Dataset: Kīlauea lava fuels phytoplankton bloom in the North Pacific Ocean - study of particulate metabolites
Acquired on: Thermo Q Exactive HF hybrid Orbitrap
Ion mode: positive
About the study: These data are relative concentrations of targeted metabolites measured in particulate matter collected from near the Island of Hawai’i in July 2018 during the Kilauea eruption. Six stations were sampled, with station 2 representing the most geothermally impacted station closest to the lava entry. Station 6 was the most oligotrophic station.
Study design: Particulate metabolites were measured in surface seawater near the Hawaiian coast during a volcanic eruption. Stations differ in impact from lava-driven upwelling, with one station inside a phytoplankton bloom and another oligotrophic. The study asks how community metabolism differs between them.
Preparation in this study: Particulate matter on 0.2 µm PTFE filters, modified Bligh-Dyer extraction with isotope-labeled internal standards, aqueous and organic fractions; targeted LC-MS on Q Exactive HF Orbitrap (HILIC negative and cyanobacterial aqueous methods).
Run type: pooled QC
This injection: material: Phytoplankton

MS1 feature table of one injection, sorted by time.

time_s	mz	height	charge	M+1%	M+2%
47	191.054	3.1e5	-	-	-
47	183.036	2.9e5	-	-	-
47	328.828	2.8e5	-	-	-
47	156.102	2.4e5	-	-	-
47	111.092	2.3e5	-	-	-
47	185.115	1.9e5	-	-	-
47	122.547	3.5e5	-	-	-
47	391.032	3.0e5	-	-	-
47	512.673	1.8e5	-	-	-
47	221.942	1.6e5	-	-	-
47	94.066	7.7e5	-	-	-
47	326.831	3.1e5	-	-	-
47	413.014	1.7e5	-	-	-
48	386.786	3.3e5	-	-	-
48	270.869	3.3e5	-	-	-
48	265.131	3.0e5	-	-	-
48	369.051	2.9e5	-	-	-
48	139.052	2.4e5	-	-	-
48	560.663	1.8e5	-	-	-
48	186.112	5.1e5	-	-	-
48	166.916	3.7e5	-	-	-
48	139.123	1.7e5	-	-	-
48	632.584	1.7e5	-	-	-
48	96.045	2.9e5	-	-	-
48	284.850	2.2e5	-	-	-
48	183.965	1.0e5	-	-	-
49	129.052	6.5e5	-	-	-
49	130.050	4.5e5	-	-	-
49	351.116	2.4e5	-	-	-
49	99.081	1.5e5	-	-	-
49	174.014	1.5e5	-	-	-
49	388.784	1.2e5	-	-	-
49	130.098	6.4e5	-	-	-
49	182.067	3.0e5	-	-	-
49	213.036	2.3e5	-	-	-
49	166.053	1.9e5	-	-	-
49	236.998	1.5e5	-	-	-
49	400.767	1.1e5	-	-	-
50	192.160	2.8e5	-	-	-
50	168.102	2.7e5	-	-	-
50	244.902	1.5e5	-	-	-
50	215.089	9.7e4	-	-	-
50	102.092	5.8e5	-	-	-
50	229.958	4.6e5	-	-	-
50	267.918	2.9e5	-	-	-
50	364.811	1.8e5	-	-	-
50	115.076	1.7e5	-	-	-
50	230.922	1.0e5	-	-	-
50	228.924	7.5e5	-	-	-
50	306.852	3.0e5	-	-	-
50	99.056	3.0e5	-	-	-
50	122.060	2.6e5	-	-	-
50	177.132	1.8e5	-	-	-
50	178.123	1.0e5	-	-	-
50	174.995	9.6e4	-	-	-
50	165.089	9.3e4	-	-	-
51	251.940	9.2e5	-	-	-
51	207.069	3.7e5	-	-	-
51	316.978	2.1e5	-	-	-
51	422.769	1.2e5	-	-	-
51	257.889	8.7e4	-	-	-
51	167.093	2.0e5	-	-	-
51	352.845	2.0e5	-	-	-
51	175.119	1.5e5	-	-	-
51	277.868	9.7e4	-	-	-
51	137.002	9.3e4	-	-	-
51	262.050	2.5e5	-	-	-
51	313.911	1.7e5	-	-	-
51	297.933	1.4e5	-	-	-
51	144.605	1.3e5	-	-	-
51	223.063	1.3e5	-	-	-
51	290.061	2.3e5	-	-	-
51	226.891	1.9e5	-	-	-
51	216.096	1.1e5	-	-	-
51	348.020	8.1e4	-	-	-
52	268.079	8.0e5	1	11	-
52	146.092	3.7e5	-	-	-
52	120.024	1.4e5	-	-	-
52	250.080	1.6e5	-	-	-
52	139.075	1.5e5	-	-	-
52	125.060	1.0e5	-	-	-
52	196.097	9.9e4	-	-	-
52	168.565	3.6e5	-	-	-
52	125.079	3.4e5	-	-	-
52	284.870	3.3e5	-	-	-
52	205.089	2.9e5	-	-	-
52	177.058	2.0e5	-	-	-
52	228.098	1.6e5	-	-	-
52	222.920	1.0e5	-	-	-
52	330.863	9.6e4	-	-	-
52	204.995	8.2e4	-	-	-
52	118.992	8.1e4	-	-	-
52	127.112	7.0e4	-	-	-
53	190.144	6.0e5	-	-	-
53	405.180	4.7e5	-	-	-
53	102.971	4.4e5	-	-	-
53	228.134	3.9e5	-	-	-
53	394.189	3.8e5	-	-	-
53	105.004	2.5e5	-	-	-
53	332.076	2.2e5	-	-	-
53	113.060	1.9e5	-	-	-
53	197.992	1.1e5	-	-	-
53	293.962	8.9e4	-	-	-
53	172.133	6.4e5	-	-	-
53	97.077	6.0e5	-	-	-
53	469.210	5.7e5	2	39	-
53	458.218	4.3e5	-	-	-
53	348.071	3.5e5	-	-	-
53	262.888	2.8e5	-	-	-
53	99.045	1.7e5	-	-	-
53	269.161	1.2e5	-	-	-
53	96.045	1.1e5	-	-	-
53	97.029	9.8e4	-	-	-
53	179.981	8.9e4	-	-	-
53	204.079	9.1e5	-	-	-
53	182.118	6.1e5	-	-	-
53	184.133	5.4e5	-	-	-
53	158.154	5.0e5	-	-	-
53	101.108	4.9e5	-	-	-
53	522.248	4.0e5	2	40	-
53	533.239	3.7e5	-	-	-
53	260.197	3.2e5	-	-	-
53	173.100	2.7e5	-	-	-
53	345.046	2.5e5	-	-	-
53	202.107	2.5e5	-	-	-
53	196.145	2.2e5	-	-	-
53	480.201	2.2e5	-	-	-
53	183.154	1.8e5	-	-	-
53	130.086	1.7e5	-	-	-
53	101.060	1.7e5	-	-	-
53	317.134	1.4e5	-	-	-
53	180.088	1.2e5	-	-	-
53	219.134	1.2e5	-	-	-
54	351.116	5.8e5	-	-	-
54	212.074	5.6e5	-	-	-
54	242.150	4.9e5	-	-	-
54	259.129	4.4e5	-	-	-
54	183.077	3.5e5	-	-	-
54	206.076	2.7e5	-	-	-
54	586.277	2.1e5	-	-	-
54	597.268	2.1e5	-	-	-
54	210.062	2.0e5	-	-	-
54	258.145	1.9e5	-	-	-
54	373.099	1.9e5	-	-	-
54	126.066	1.7e5	-	-	-
54	213.123	1.6e5	-	-	-
54	215.089	1.3e5	-	-	-
54	210.124	1.1e5	-	-	-
54	110.060	1.0e5	-	-	-
54	238.067	8.3e4	-	-	-
54	123.117	7.7e4	-	-	-
54	156.014	6.3e4	-	-	-
54	202.180	7.9e5	-	-	-
54	221.084	7.8e5	-	-	-
54	194.129	7.6e5	-	-	-
54	250.600	6.0e5	-	-	-
54	246.964	5.1e5	-	-	-
54	137.059	2.9e5	-	-	-
54	229.155	2.7e5	-	-	-
54	224.982	2.6e5	-	-	-
54	306.004	2.5e5	-	-	-
54	179.016	2.3e5	-	-	-
54	180.136	2.1e5	-	-	-
54	260.946	1.8e5	-	-	-
54	214.065	1.7e5	-	-	-
54	304.922	1.7e5	-	-	-
54	97.065	1.7e5	-	-	-
54	232.980	1.6e5	-	-	-
54	354.947	1.5e5	-	-	-
54	185.049	1.4e5	-	-	-
54	284.925	1.4e5	-	-	-
54	500.193	1.3e5	-	-	-
54	220.998	1.2e5	-	-	-
54	327.986	1.2e5	-	-	-
54	122.033	1.1e5	-	-	-
54	388.895	1.1e5	-	-	-
54	114.045	1.1e5	-	-	-
54	276.923	1.0e5	-	-	-
54	197.027	9.7e4	-	-	-
54	232.061	8.6e5	-	-	-
54	209.045	7.7e5	-	-	-
54	191.034	6.0e5	-	-	-
54	244.014	4.9e5	-	-	-
54	308.954	4.1e5	-	-	-
54	184.980	3.7e5	-	-	-
54	162.998	3.6e5	-	-	-
54	243.059	3.1e5	-	-	-
54	200.040	2.5e5	-	-	-
54	330.936	2.5e5	-	-	-
54	198.007	2.3e5	-	-	-
54	116.053	2.3e5	-	-	-
54	267.080	2.3e5	-	-	-
54	270.181	2.1e5	-	-	-
54	248.961	2.1e5	-	-	-
54	246.011	2.0e5	-	-	-
54	286.972	2.0e5	-	-	-
54	218.139	2.0e5	-	-	-
54	311.057	2.0e5	-	-	-
54	228.035	1.9e5	-	-	-
54	180.070	1.6e5	-	-	-
54	289.062	1.6e5	-	-	-
54	254.042	1.6e5	-	-	-
54	283.058	1.5e5	-	-	-
54	282.928	1.5e5	-	-	-
54	239.034	1.4e5	-	-	-
54	187.009	1.4e5	-	-	-
54	262.943	1.4e5	-	-	-
54	259.991	1.4e5	-	-	-
54	125.553	1.4e5	-	-	-
54	228.993	1.3e5	-	-	-
54	230.139	1.3e5	-	-	-
54	242.938	1.2e5	-	-	-
54	304.970	1.1e5	-	-	-
54	133.541	1.1e5	-	-	-
54	222.032	1.1e5	-	-	-
54	231.027	1.0e5	-	-	-
54	282.988	9.3e4	-	-	-
54	300.035	9.3e4	-	-	-
54	321.982	8.5e4	-	-	-
55	223.056	2.7e5	-	-	-
55	186.099	2.4e5	-	-	-
55	233.150	2.0e5	-	-	-
55	220.043	1.8e5	-	-	-
55	205.019	1.7e5	-	-	-
55	222.113	1.4e5	-	-	-
55	246.145	1.4e5	-	-	-
55	131.039	1.4e5	-	-	-
55	253.110	1.3e5	-	-	-
55	304.929	1.1e5	-	-	-
55	140.534	9.9e4	-	-	-
55	196.021	8.2e5	-	-	-
55	190.013	7.6e5	-	-	-
55	196.154	5.9e5	-	-	-
55	168.123	5.1e5	-	-	-
55	325.088	4.9e5	-	-	-
55	153.041	4.8e5	-	-	-
55	135.030	3.3e5	-	-	-
55	187.058	2.4e5	-	-	-
55	278.037	2.3e5	-	-	-
55	270.958	2.3e5	-	-	-
55	197.115	1.8e5	-	-	-
55	213.000	1.7e5	-	-	-
55	236.009	1.5e5	-	-	-
55	110.035	1.5e5	-	-	-
55	175.036	1.4e5	-	-	-
55	220.032	1.4e5	-	-	-
55	260.113	1.1e5	-	-	-
55	157.047	1.0e5	-	-	-
55	203.574	1.0e5	-	-	-
55	144.004	7.2e4	-	-	-
55	212.139	4.4e5	-	-	-
55	184.097	3.0e5	-	-	-
55	260.161	2.6e5	-	-	-
55	195.113	2.4e5	-	-	-
55	113.035	1.9e5	-	-	-
55	294.015	1.4e5	-	-	-
55	309.035	1.3e5	-	-	-
55	353.087	1.3e5	-	-	-
55	307.126	1.1e5	-	-	-
55	170.047	1.1e5	-	-	-
55	251.029	9.9e4	-	-	-
55	162.015	7.2e4	-	-	-
55	210.913	6.1e4	-	-	-
56	120.024	2.8e5	-	-	-
56	288.203	2.7e5	-	-	-
56	250.111	1.9e5	-	-	-
56	241.155	1.8e5	-	-	-
56	172.170	1.4e5	-	-	-
56	323.091	1.2e5	-	-	-
56	214.155	8.2e4	-	-	-
56	180.574	8.2e4	-	-	-
56	233.968	6.3e4	-	-	-
56	233.100	4.4e5	-	-	-
56	212.053	3.1e5	-	-	-
56	208.100	2.2e5	-	-	-
56	297.933	9.8e4	-	-	-
56	183.036	9.4e4	-	-	-
56	111.044	8.4e4	-	-	-
56	326.831	7.8e4	-	-	-
56	93.022	7.3e4	-	-	-
56	290.867	7.2e4	-	-	-
56	95.546	6.8e4	-	-	-
56	308.763	6.7e4	-	-	-
56	248.952	6.6e4	-	-	-
56	312.782	6.6e4	-	-	-
56	234.035	5.6e4	-	-	-
56	165.089	5.6e4	-	-	-
56	291.831	5.1e4	-	-	-
56	190.071	1.2e5	-	-	-
56	269.873	4.5e4	-	-	-
57	332.955	1.3e5	-	-	-
57	198.149	1.2e5	-	-	-
57	194.878	8.1e4	-	-	-
57	127.112	6.8e4	-	-	-
57	185.942	6.3e4	-	-	-
57	293.961	6.1e4	-	-	-
57	204.957	6.1e4	-	-	-
57	210.856	5.9e4	-	-	-
57	338.857	5.6e4	-	-	-
57	372.738	5.3e4	-	-	-
57	294.885	5.0e4	-	-	-
57	202.997	7.9e5	-	-	-
57	416.178	5.1e5	1	17	-
57	221.140	2.4e5	-	-	-
57	450.139	2.4e5	-	-	-
57	414.162	2.3e5	-	-	-
57	238.094	2.1e5	-	-	-
57	438.160	1.4e5	-	-	-
57	436.144	1.2e5	-	-	-
57	352.845	1.2e5	-	-	-
57	330.863	8.8e4	-	-	-
57	180.574	7.9e4	-	-	-
57	145.000	7.5e4	-	-	-
57	494.088	6.8e4	-	-	-
57	252.941	6.8e4	-	-	-
57	496.086	6.7e4	-	-	-
57	208.859	6.0e4	-	-	-
57	328.828	5.5e4	-	-	-
57	126.005	5.2e4	-	-	-
57	112.076	5.0e4	-	-	-
57	231.875	9.6e4	-	-	-
57	272.961	7.9e4	-	-	-
57	174.527	7.2e4	-	-	-
57	172.097	7.1e4	-	-	-
57	219.929	7.1e4	-	-	-
57	236.823	6.5e4	-	-	-
57	169.564	4.8e4	-	-	-
57	286.949	4.7e4	-	-	-
57	223.006	4.5e4	-	-	-
58	94.546	5.1e5	-	-	-
58	141.091	1.3e5	-	-	-
58	204.995	1.0e5	-	-	-
58	235.907	9.9e4	-	-	-
58	216.044	9.8e4	-	-	-
58	183.965	8.1e4	-	-	-
58	315.944	8.0e4	-	-	-
58	186.028	7.4e4	-	-	-
58	201.065	7.2e4	-	-	-
58	157.086	7.2e4	-	-	-
58	245.959	5.6e4	-	-	-
58	129.053	4.5e4	-	-	-
58	317.134	3.8e5	-	-	-
58	247.129	2.4e5	-	-	-
58	233.124	1.2e5	-	-	-
58	171.008	9.4e4	-	-	-
58	163.019	8.7e4	-	-	-
58	364.811	6.7e4	-	-	-
58	159.499	6.0e4	-	-	-
58	213.077	5.8e4	-	-	-
58	310.862	5.6e4	-	-	-
58	123.964	4.9e4	-	-	-
58	197.122	2.4e5	-	-	-
58	110.522	1.3e5	-	-	-
58	301.139	1.1e5	-	-	-
58	148.073	9.7e4	-	-	-
58	299.160	8.6e4	-	-	-
58	111.012	5.0e4	-	-	-
58	170.994	4.9e4	-	-	-
58	198.062	5.3e5	-	-	-
58	119.049	4.0e5	-	-	-
58	203.139	2.5e5	-	-	-
58	202.034	2.4e5	-	-	-
58	226.045	1.8e5	-	-	-
58	250.056	8.0e4	-	-	-
58	216.940	6.7e4	-	-	-
58	303.902	5.9e4	-	-	-
58	220.044	5.4e4	-	-	-
58	318.975	5.0e4	-	-	-
59	123.044	6.8e5	-	-	-
59	185.165	4.3e5	-	-	-
59	147.044	3.0e5	-	-	-
59	91.055	2.4e5	-	-	-
59	166.072	2.1e5	-	-	-
59	331.186	1.3e5	-	-	-
59	160.982	1.2e5	-	-	-
59	229.155	1.0e5	-	-	-
59	182.590	9.1e4	-	-	-
59	193.063	8.7e4	-	-	-
59	266.034	7.9e4	-	-	-
59	121.065	7.9e4	-	-	-
59	338.960	6.7e4	-	-	-
59	252.046	6.0e4	-	-	-
59	312.782	5.3e4	-	-	-
59	184.003	5.1e4	-	-	-
59	200.007	4.3e4	-	-	-
59	126.990	1.3e5	-	-	-
59	180.574	6.7e4	-	-	-
59	154.013	6.3e4	-	-	-
59	177.051	5.8e4	-	-	-
59	248.051	5.1e4	-	-	-
59	143.068	4.9e5	-	-	-
59	194.139	8.9e4	-	-	-
59	246.021	4.4e4	-	-	-
59	135.044	4.2e4	-	-	-
60	379.148	1.7e5	-	-	-
60	217.155	1.2e5	-	-	-
60	280.993	6.8e4	-	-	-
60	167.068	6.2e4	-	-	-
60	152.947	4.8e4	-	-	-
60	218.139	9.0e5	1	12	-
